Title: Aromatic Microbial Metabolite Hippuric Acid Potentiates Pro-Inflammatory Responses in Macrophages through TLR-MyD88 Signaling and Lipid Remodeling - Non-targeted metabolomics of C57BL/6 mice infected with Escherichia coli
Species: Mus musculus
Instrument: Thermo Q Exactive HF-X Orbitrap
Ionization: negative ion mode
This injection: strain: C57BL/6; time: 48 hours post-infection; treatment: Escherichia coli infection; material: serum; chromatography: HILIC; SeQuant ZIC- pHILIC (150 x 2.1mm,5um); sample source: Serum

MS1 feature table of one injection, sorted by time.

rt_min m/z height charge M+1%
10.78 166.9751 2.4e5 - -
10.79 219.1756 4.0e6 - -
10.79 262.9632 2.5e6 1 2
10.79 157.1234 2.0e6 - -
10.79 115.0764 1.4e6 - -
10.79 168.9813 1.2e6 - -
10.79 96.9772 2.9e5 - -
10.79 282.9533 2.8e5 - -
10.79 294.9156 2.5e5 - -
10.81 143.1077 2.0e6 - -
10.81 165.0405 1.3e6 - -
10.81 216.9813 9.2e5 1 8
10.81 313.0043 7.8e5 - -
10.81 390.9817 3.4e5 - -
10.83 191.0198 2.2e6 - -
10.83 87.0452 8.8e5 - -
10.83 236.0236 2.9e5 - -
10.85 284.9111 8.4e5 1 12
10.85 303.0836 6.8e5 1 12
10.85 76.9700 5.5e5 - -
10.85 285.0730 2.3e5 - -
10.87 205.0354 6.1e5 1 8
10.87 340.9404 5.6e5 - -
10.87 282.9627 5.5e5 - -
10.87 306.9084 3.6e5 - -
10.87 324.9189 2.5e5 - -
10.87 489.0770 2.1e5 - -
10.89 138.0197 2.8e6 - -
10.89 370.9788 1.8e6 - -
10.89 206.9676 3.0e5 - -
10.89 338.0667 2.9e5 - -
10.91 226.9420 2.1e6 1 3
10.91 91.0221 2.1e6 - -
10.91 146.0459 5.4e5 - -
10.91 244.9526 3.3e5 - -
10.91 394.9244 3.1e5 - -
10.91 190.0358 2.5e5 - -
10.93 156.9461 1.7e6 - -
10.93 288.9596 7.6e5 - -
10.93 366.9369 5.0e5 1 13
10.93 633.1281 3.8e5 - -
10.93 105.0193 2.6e5 - -
10.95 305.0689 4.0e6 2 21
10.95 333.0289 2.7e6 2 22
10.95 334.0265 1.3e6 2 22
10.95 670.0640 1.1e6 - -
10.95 671.0574 6.9e5 1 27
10.95 306.0667 3.4e5 2 25
10.95 173.0089 3.4e5 - -
10.95 765.0435 3.1e5 1 33
10.95 689.0477 2.9e5 1 26
10.95 67.9065 2.8e5 - -
10.95 74.1200 2.7e5 - -
10.95 96.9773 2.6e5 - -
10.95 668.5650 2.4e5 1 49
10.95 667.5672 2.3e5 - -
10.95 639.1057 2.2e5 2 39
10.95 67.9071 2.0e5 - -
10.97 289.0680 1.3e6 1 10
10.97 271.0574 4.8e5 1 14
10.98 89.0244 1.0e6 - -
10.98 75.0087 5.2e5 - -
10.98 843.0309 3.4e5 1 31
10.98 105.9359 2.2e5 - -
10.98 318.0944 2.0e5 - -
10.98 475.0611 2.0e5 - -
11.00 93.0346 3.7e6 - -
11.00 129.0193 1.5e6 - -
11.00 234.9236 1.3e6 - -
11.00 111.0087 8.5e5 - -
11.00 314.8900 5.5e5 - -
11.00 787.1106 3.3e5 1 23
11.00 384.8955 2.5e5 - -
11.00 554.1238 2.2e5 1 21
11.00 610.0440 2.0e5 - -
11.02 360.9499 4.1e6 1 4
11.02 272.9336 9.0e5 - -
11.02 372.9026 7.2e5 - -
11.02 252.9341 4.4e5 - -
11.02 289.0025 2.6e5 - -
11.02 80.9651 2.1e5 - -
11.04 192.0231 3.7e6 - -
11.04 274.8822 2.4e6 - -
11.04 282.9532 9.5e5 - -
11.04 274.1411 3.4e5 - -
11.04 275.8821 2.3e5 - -
11.06 138.0196 3.1e6 - -
11.06 351.0570 2.3e6 1 12
11.06 143.1077 2.0e6 - -
11.06 392.8773 1.1e6 - -
11.06 548.8673 7.1e5 - -
11.06 351.9243 5.5e5 - -
11.06 448.8980 4.2e5 - -
11.06 377.0128 3.7e5 - -
11.08 85.0295 3.7e6 - -
11.08 91.0221 2.6e6 - -
11.08 726.7959 1.7e6 1 11
11.08 115.0764 1.6e6 - -
11.08 246.9919 1.6e6 1 10
11.08 372.8902 8.7e5 - -
11.08 191.0138 8.4e5 - -
11.08 550.8312 6.0e5 - -
11.08 87.0087 5.9e5 - -
11.08 358.9067 5.7e5 - -
11.08 548.8546 5.0e5 - -
11.08 174.9758 4.9e5 - -
11.08 173.0045 2.8e5 - -
11.08 191.0410 2.3e5 - -
11.10 88.9880 3.3e6 - -
11.10 214.9368 2.8e6 1 12
11.10 702.8502 8.2e5 - -
11.10 249.8849 3.5e5 - -
11.10 106.9647 3.1e5 - -
11.10 902.7595 2.1e5 - -
11.12 166.9751 2.9e6 - -
11.12 138.9706 2.9e6 - -
11.12 200.9531 4.7e5 - -
11.12 407.8384 2.1e5 - -
11.13 94.9903 2.6e6 - -
11.13 247.0572 5.0e5 - -
11.13 190.9985 4.8e5 - -
11.13 878.8150 3.7e5 - -
11.13 408.8361 2.8e5 - -
11.13 86.0329 2.4e5 - -
11.13 758.7695 2.1e5 - -
11.15 366.9838 1.0e6 1 17
11.15 406.8405 7.9e5 - -
11.15 342.9391 7.3e5 - -
11.15 160.9390 5.2e5 - -
11.15 230.9997 4.6e5 - -
11.15 174.9492 4.4e5 - -
11.15 582.8052 4.2e5 1 35
11.15 156.9419 3.6e5 - -
11.15 156.9497 3.2e5 - -
11.15 394.8374 3.2e5 - -
11.15 247.9374 3.0e5 - -
11.15 151.0400 2.8e5 - -
11.15 266.9005 2.7e5 - -
11.15 388.9531 2.5e5 - -
11.15 92.9289 2.2e5 - -
11.15 190.2534 2.0e5 - -
11.15 191.7907 2.0e5 - -
11.15 158.9253 2.0e5 - -
11.15 423.9011 2.0e5 - -
11.17 359.0024 2.9e6 1 11
11.17 422.9037 1.5e6 - -
11.17 87.0087 1.4e6 - -
11.17 171.1391 9.4e5 - -
11.17 212.9892 8.3e5 - -
11.17 234.9395 7.2e5 - -
11.17 90.9335 5.9e5 - -
11.17 424.8991 5.7e5 - -
11.17 202.9496 4.6e5 - -
11.17 174.9652 4.3e5 - -
11.17 217.0161 3.5e5 - -
11.17 334.9575 3.3e5 - -
11.17 114.9961 2.3e5 - -
11.19 246.9395 3.4e6 1 7
11.19 95.0062 6.5e5 - -
11.19 89.9257 4.1e5 - -
11.19 236.9349 3.0e5 - -
11.19 174.9467 2.5e5 - -
11.19 148.9644 2.1e5 - -
11.19 108.9238 2.0e5 - -
11.19 174.9666 2.0e5 - -
11.21 191.0238 2.0e6 - -
11.21 174.9603 1.5e6 1 8
11.21 176.9263 9.0e5 - -
11.21 131.9713 8.7e5 - -
11.21 106.9284 5.6e5 - -
11.21 191.0278 4.0e5 - -
11.21 132.9690 3.5e5 - -
11.21 294.9934 3.1e5 - -
11.21 174.9432 2.7e5 - -
11.21 244.9082 2.3e5 - -
11.21 107.9263 2.2e5 - -
11.21 249.1496 2.1e5 - -
11.23 147.0298 8.5e5 - -
11.23 97.9594 7.5e5 - -
11.23 344.9070 4.3e5 - -
11.23 191.0409 4.1e5 - -
11.23 294.9060 3.7e5 - -
11.23 79.9573 3.7e5 - -
11.23 156.9423 3.6e5 - -
11.23 426.8112 2.2e5 - -
11.23 470.8576 2.0e5 - -
11.25 138.0196 2.9e6 - -
11.25 448.8884 1.8e6 - -
11.25 195.9268 8.5e5 - -
11.25 176.9168 8.4e5 - -
11.25 624.8531 3.7e5 - -
11.25 174.9751 3.6e5 - -
11.25 520.8710 2.6e5 - -
11.25 470.8701 2.4e5 - -
11.25 216.9094 2.3e5 - -
11.25 370.8915 2.1e5 - -
11.25 346.9023 2.0e5 - -
11.26 314.8804 2.6e5 - -
11.28 174.9524 1.5e6 - -
11.28 96.9620 7.0e5 - -
11.30 174.9526 1.4e6 - -
11.30 98.9668 3.8e5 - -
11.30 275.0175 3.5e5 - -
11.32 96.9696 3.5e6 - -
11.32 196.8853 3.9e5 - -
11.32 301.9978 2.0e5 - -
11.34 80.9651 2.0e5 - -
11.38 91.0221 2.6e6 - -
11.38 101.0607 1.4e6 - -
11.40 78.9591 3.9e6 - -
11.40 96.9695 3.8e6 - -
11.40 138.0196 3.1e6 - -
11.40 174.9379 5.3e5 - -
11.41 84.0091 4.1e6 - -
11.43 174.9523 1.5e6 - -
11.43 154.9656 1.1e6 - -
11.43 175.6326 2.1e5 - -
11.43 174.2847 2.0e5 - -
11.45 121.0294 1.7e6 - -
11.45 175.0244 2.3e5 - -
11.47 219.1755 3.7e6 - -
11.47 94.9903 1.9e6 - -
11.47 87.0451 1.1e6 - -
11.47 158.9503 4.4e5 - -
11.47 350.9074 2.2e5 - -
11.49 448.8979 3.7e5 - -
11.51 174.9526 1.3e6 - -
11.51 350.9085 2.3e5 - -
11.53 205.0354 8.2e5 1 10
11.53 352.9250 7.9e5 - -
11.55 93.0346 4.0e6 - -
11.55 96.9601 1.7e6 - -
11.55 360.9499 3.8e5 - -
11.55 338.9889 2.3e5 - -
11.56 231.9922 1.8e6 - -
11.58 78.9589 3.5e6 - -
11.58 96.9696 3.2e6 - -
11.58 534.8709 3.4e5 - -
11.58 305.8756 2.8e5 - -
11.60 726.7957 2.2e6 1 10
11.60 612.7588 3.2e5 1 38
11.60 87.7312 3.1e5 - -
11.60 902.7598 3.0e5 - -
11.60 790.8330 2.6e5 - -
11.60 87.7321 2.4e5 - -
11.60 813.7959 2.0e5 - -
11.60 801.8226 2.0e5 - -
11.62 91.0220 2.4e6 - -
11.62 143.1077 1.9e6 - -
11.62 101.0608 1.4e6 - -
11.62 248.8870 4.1e5 - -
11.62 289.9978 2.4e5 - -
11.64 138.0196 3.2e6 - -
11.64 73.0294 6.5e5 - -
11.66 219.1755 3.9e6 - -
11.66 231.9922 3.7e6 - -
11.66 78.9591 3.2e6 - -
11.66 232.9762 2.5e6 - -
11.66 173.0093 1.5e6 - -
11.66 152.0353 4.3e5 - -
11.66 343.8211 2.7e5 - -
11.70 116.9285 1.1e6 - -
11.70 80.9651 2.3e5 - -
11.71 173.0093 2.2e6 1 5
11.71 601.1977 1.6e6 2 56
11.71 192.5130 4.0e5 - -
11.71 154.9987 3.4e5 - -
11.71 232.9955 3.3e5 - -
11.71 239.8744 2.5e5 - -
11.73 386.0337 4.1e6 1 9
11.73 111.0087 2.2e6 - -
11.73 400.4622 9.4e5 3 60
11.73 96.9601 6.1e5 - -
11.73 300.0950 2.5e5 2 37
11.73 300.3458 2.3e5 - -
11.75 191.0251 4.7e5 - -
11.75 343.3219 2.1e5 - -
11.77 153.0194 2.8e6 - -
11.77 254.9137 2.9e5 - -
11.77 298.0239 2.2e5 - -
11.79 191.0158 3.4e5 - -
11.81 91.0221 2.7e6 - -
11.81 174.9612 1.1e6 1 8
11.81 344.3196 9.0e5 2 21
11.81 73.0295 8.1e5 - -
11.83 174.9522 1.1e6 - -
11.83 326.8456 3.9e5 - -
11.85 154.0227 2.2e5 - -
11.86 93.0346 3.7e6 - -
11.86 78.9591 2.6e6 - -
11.86 143.1077 1.9e6 - -
11.86 174.9530 9.7e5 - -
11.86 350.9329 2.0e5 - -
11.88 157.1233 2.1e6 - -
11.88 109.0294 5.5e5 - -
11.90 351.9242 7.5e5 - -
11.90 160.8927 4.6e5 - -
11.92 219.1755 3.6e6 - -
11.92 176.9608 1.7e6 - -
11.92 101.0608 1.4e6 - -
11.92 159.8939 3.8e5 - -
11.92 626.8404 2.2e5 - -
11.94 121.0295 1.7e6 - -
11.94 162.8935 5.8e5 - -
11.94 156.8949 3.7e5 - -
11.94 478.8008 2.5e5 - -
11.94 357.9103 2.3e5 - -
11.96 84.0091 4.0e6 - -
11.96 138.0196 3.5e6 - -
11.96 91.0221 2.6e6 - -
11.96 124.0403 2.8e5 - -
11.96 161.8940 2.5e5 - -
11.96 156.9500 2.3e5 - -
11.96 350.9343 2.2e5 - -
11.98 143.1077 1.7e6 - -
11.98 164.8954 2.5e5 - -
12.00 78.9590 2.1e6 - -
12.01 96.9696 2.4e6 - -
12.01 187.0216 4.0e5 2 23
12.03 93.0345 3.9e6 - -
12.03 375.0505 1.2e6 1 14
12.03 170.9970 4.1e5 - -
12.03 174.9749 3.4e5 - -
12.07 350.9080 2.3e5 - -
12.07 87.0087 2.3e5 - -
12.09 174.9700 2.2e5 - -
12.13 143.1077 2.1e6 - -
12.13 116.9285 1.5e6 - -
12.13 156.9422 2.4e5 - -
12.18 275.8820 1.5e6 1 18
12.18 156.9425 2.2e5 - -
12.20 101.0607 1.5e6 - -
12.20 256.8715 7.0e5 - -
12.20 196.8948 6.8e5 - -
12.20 178.8843 2.6e5 - -
12.22 96.9696 2.3e6 - -
12.22 116.9285 1.9e6 - -
12.22 87.0451 1.0e6 - -
12.22 550.8311 8.8e5 - -
12.22 374.8665 8.8e5 1 7
12.24 115.0764 1.5e6 - -
12.24 276.8803 4.2e5 - -
12.26 84.0091 3.9e6 - -
12.26 138.0196 3.1e6 - -
12.26 174.9611 9.0e5 - -
12.26 272.8877 7.9e5 - -
12.26 350.9334 2.1e5 - -
12.28 174.9527 9.0e5 - -
12.30 121.0294 1.5e6 - -
12.30 174.9751 2.7e5 - -
12.32 91.0221 2.7e6 - -
12.32 143.1077 1.9e6 - -
12.32 240.0514 4.7e5 - -
12.32 327.8397 3.6e5 - -
12.32 166.0511 2.0e5 - -
12.33 101.0607 1.4e6 - -
12.33 187.1452 3.5e5 - -
12.33 128.0716 2.5e5 - -
12.35 320.0082 3.8e6 1 10
12.35 249.1457 3.7e5 1 16
12.35 658.7114 2.6e5 2 88
12.35 80.9652 2.1e5 - -
12.37 138.0196 3.2e6 - -
12.39 143.1077 1.9e6 - -
12.39 115.0764 1.6e6 - -
12.39 272.9924 1.4e6 1 9
12.41 156.9422 2.2e5 - -
12.43 101.0607 1.5e6 - -
12.43 87.0451 1.1e6 - -
12.45 86.9747 3.2e6 1 2
12.45 78.9590 2.3e6 - -
12.45 143.1077 1.9e6 - -
12.45 129.0920 8.2e5 - -
12.47 157.1233 1.8e6 - -
12.48 358.9067 7.8e5 - -
12.52 121.0294 1.6e6 - -
12.54 91.0221 2.6e6 - -
12.56 86.9747 2.4e6 - -
12.56 116.9285 1.9e6 - -
12.56 234.9235 1.7e6 - -
12.56 196.9386 1.4e6 - -
12.56 194.9058 1.2e6 - -
12.56 87.0451 1.0e6 - -
12.56 334.8488 3.4e5 1 25
12.60 174.9524 7.6e5 - -
12.62 101.0607 1.4e6 - -
12.64 219.1755 3.6e6 - -
12.64 115.0764 1.5e6 - -
12.65 112.9372 1.3e6 - -
12.67 78.9590 1.9e6 - -
12.67 174.9379 2.3e5 - -
12.69 232.9762 3.2e5 - -
12.71 121.0294 1.5e6 - -
12.71 350.9081 2.0e5 - -
12.73 84.0091 3.9e6 - -
12.75 115.0764 1.5e6 - -
12.77 174.9364 2.1e5 - -
12.79 241.0025 1.4e6 - -
12.81 116.9285 1.6e6 - -
12.84 73.0295 7.9e5 - -
